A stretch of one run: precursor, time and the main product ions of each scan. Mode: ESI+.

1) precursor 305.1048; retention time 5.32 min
very strong, > 50 %: 305.1053. strong, 20–50 %: 277.1102. medium, 5–20 %: 122.0681 123.0793 278.1118. weak, ≤ 5 %: 107.0625 111.0246 118.0677 139.0415 260.0849 286.1022 303.1327.

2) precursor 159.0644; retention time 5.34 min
very strong, > 50 %: 103.0464 117.0514 130.0730. strong, 20–50 %: 102.0423 104.0527 105.0571 115.0604. medium, 5–20 %: 110.0004 110.1373 116.0528 118.0616 134.0808 156.1295.

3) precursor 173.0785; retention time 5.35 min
very strong, > 50 %: 102.0426 129.0587. strong, 20–50 %: 103.0506 105.0520 128.0467. medium, 5–20 %: 67.0625 101.0478 104.0500 114.0601 117.0437 130.0653 131.0622 133.0620 156.0500.

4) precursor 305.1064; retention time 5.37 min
very strong, > 50 %: 305.1073. strong, 20–50 %: 277.1092. medium, 5–20 %: 122.0705 123.0763 124.0827 278.1118. weak, ≤ 5 %: 97.0045 110.0747 111.0128 138.0434 260.0852 261.1011 279.0967 303.1410.

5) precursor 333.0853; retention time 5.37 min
very strong, > 50 %: 333.0850. medium, 5–20 %: 130.0642 271.0980 287.0876 288.0913 331.1894. weak, ≤ 5 %: 115.0537 119.0769 134.0606 289.0868 299.1472 305.0972 315.1201 316.1295.

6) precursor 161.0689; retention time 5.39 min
very strong, > 50 %: 104.0559. strong, 20–50 %: 91.0510 93.0395 103.0485 116.0824 120.0483 131.0646.

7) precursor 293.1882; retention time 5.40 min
very strong, > 50 %: 102.0868 103.0873 291.1479. strong, 20–50 %: 92.0371 93.0481 96.0796 104.0396 107.0473 110.0285 115.0645 122.0639 263.2018 275.1381 277.0316.

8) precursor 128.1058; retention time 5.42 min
very strong, > 50 %: 112.0348.

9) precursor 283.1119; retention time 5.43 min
very strong, > 50 %: 130.0630 158.0611. strong, 20–50 %: 118.0589 131.0666 159.0628 263.1205 266.0699 267.0877. medium, 5–20 %: 109.0783 125.0758 134.0564 152.0591 256.0943 281.1067.

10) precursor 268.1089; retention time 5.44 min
very strong, > 50 %: 268.1065. strong, 20–50 %: 107.0467 266.1198. medium, 5–20 %: 94.0583 105.0691 112.0180 115.0730 149.0745 154.0702 169.0781. weak, ≤ 5 %: 108.0821 114.0398 120.0398 133.0735.

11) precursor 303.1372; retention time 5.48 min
very strong, > 50 %: 285.1224. strong, 20–50 %: 122.0661 277.1117 286.1127. medium, 5–20 %: 91.0507 103.0535 107.0486 115.0541 123.0781 134.0891 139.0834 185.1152 283.1718 301.1427.

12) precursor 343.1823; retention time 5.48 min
very strong, > 50 %: 343.1828. medium, 5–20 %: 105.0385 109.0642 153.1307 281.1753 283.1236 325.1617 341.1291. weak, ≤ 5 %: 111.0423 118.0622 155.0791 284.1386 285.0876 297.1649.

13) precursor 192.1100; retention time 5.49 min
very strong, > 50 %: 128.1068. medium, 5–20 %: 92.0464 98.0576 99.0641 104.0447 105.0612 107.0636 108.0462 109.0703 118.0580 129.1065. weak, ≤ 5 %: 110.0839 127.0962 133.0409.

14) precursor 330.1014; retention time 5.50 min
very strong, > 50 %: 130.0636. strong, 20–50 %: 121.0710 128.0704 155.0488 268.0994 311.1656 312.1689 313.1121. medium, 5–20 %: 131.0892 132.0742 135.0642 139.0760 289.0952 310.0785.

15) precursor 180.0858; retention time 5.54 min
very strong, > 50 %: 103.0513 120.0771 121.0808. strong, 20–50 %: 91.0446 95.0532 102.0867 105.0675 107.0626 109.0061 109.0698 110.0591 118.0586 123.0942 135.0867.

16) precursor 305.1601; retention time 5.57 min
very strong, > 50 %: 285.1215. strong, 20–50 %: 123.0798 277.1174 286.1265 303.1375. medium, 5–20 %: 124.0736 129.0674 140.0401 256.0995 261.1116 268.1058 273.1170 287.1181 288.0833.

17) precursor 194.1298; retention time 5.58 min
very strong, > 50 %: 128.1042. strong, 20–50 %: 107.0577 135.0888. medium, 5–20 %: 97.0554 99.0656 102.0264 105.0606 108.0464 117.0572 119.0573 120.0648 122.0590 129.1053 136.0854.

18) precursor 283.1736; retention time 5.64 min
very strong, > 50 %: 122.0653 165.0957 265.1027 267.0999 281.1092. strong, 20–50 %: 92.9849 97.0495 110.0507 118.0631 123.0743 130.0594 131.0755 133.0489 264.0870.

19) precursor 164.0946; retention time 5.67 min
very strong, > 50 %: 105.0652 107.0578. strong, 20–50 %: 120.0397 131.0633 135.0866. medium, 5–20 %: 89.0330 103.0122 104.9855 106.0639 118.0487 119.0592 120.9010 123.0658. weak, ≤ 5 %: 117.9853.

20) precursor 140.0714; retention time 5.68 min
very strong, > 50 %: 110.0795. strong, 20–50 %: 93.0385 109.0918. medium, 5–20 %: 50.9446 121.0734.

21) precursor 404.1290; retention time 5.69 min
very strong, > 50 %: 270.0768 288.0833. strong, 20–50 %: 385.1868. medium, 5–20 %: 111.0437 123.0808 124.0341 271.0753 285.0709 293.0982 321.0247 331.1298 355.1823 362.0507 402.1750.

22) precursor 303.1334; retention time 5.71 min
very strong, > 50 %: 285.1196 303.1354. strong, 20–50 %: 286.1333. medium, 5–20 %: 91.0496 98.0584 107.0445 115.0603 123.0781 130.0579 195.0913 261.1206 284.1077 301.1340. weak, ≤ 5 %: 267.1214.

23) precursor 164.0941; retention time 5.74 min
very strong, > 50 %: 133.0746. strong, 20–50 %: 96.0705 104.0433 105.0618 118.0600 120.0619 147.0835. medium, 5–20 %: 93.0393 93.0795 103.0494 106.0521 119.0703 121.0688 134.0953.

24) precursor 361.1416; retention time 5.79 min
very strong, > 50 %: 361.1400. strong, 20–50 %: 99.0414 333.0508 359.1855. medium, 5–20 %: 100.0871 109.0732 110.0669 123.0725 127.0302 168.0710 181.1043 254.1151 288.1038 341.1310.

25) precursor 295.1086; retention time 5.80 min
very strong, > 50 %: 91.0484 103.0561. strong, 20–50 %: 117.0521 120.0753 130.0714 276.1498 293.1263. medium, 5–20 %: 104.0714 108.0490 122.0696 123.0689 125.0677 132.0507 231.1187.

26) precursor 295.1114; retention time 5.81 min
very strong, > 50 %: 91.0484 103.0514. strong, 20–50 %: 120.0751 130.0641. medium, 5–20 %: 92.0495 110.0799 115.0495 118.0598 123.0715 128.0560 134.1093 158.0578 276.2190 279.1308.

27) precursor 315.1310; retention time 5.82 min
very strong, > 50 %: 315.1346. medium, 5–20 %: 102.0900 110.0632 115.0528. weak, ≤ 5 %: 108.0902 122.0689 130.0647 132.1169 169.0728 267.0979 297.0767 298.1263 299.1003 313.1112.

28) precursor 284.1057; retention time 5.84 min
very strong, > 50 %: 284.1031. strong, 20–50 %: 103.0500 107.0501 121.0625 130.0653 267.1118 268.1145 282.1360. medium, 5–20 %: 99.0218 115.0564 123.0707 131.0778 136.1029 152.1089.

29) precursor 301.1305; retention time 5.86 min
very strong, > 50 %: 130.0649 284.0982 285.1192. medium, 5–20 %: 103.0538 104.0497 115.0519 131.0641 142.0665 144.0761 267.1065 283.1165 286.1139. weak, ≤ 5 %: 118.0593 299.1582.

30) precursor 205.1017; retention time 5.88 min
very strong, > 50 %: 103.0518 120.0794. medium, 5–20 %: 91.0495 104.0589 105.0683 106.0606 114.0423 115.0491 117.0667 119.0576 121.0803 130.0575 131.0511 132.0787.

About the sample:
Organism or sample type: Bacillus velezensis
Acquired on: micrOTOF-Q II
Study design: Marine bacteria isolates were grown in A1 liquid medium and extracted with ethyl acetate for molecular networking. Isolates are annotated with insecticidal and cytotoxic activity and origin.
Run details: material: bacterial culture extract; extract: ethyl acetate; medium: A1 liquid medium; insecticidal activity class: C; method: C18 reverse phase, ESI positive, micrOTOF-Q II
Dataset: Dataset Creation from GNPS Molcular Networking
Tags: Marine, Bacteria
Accession: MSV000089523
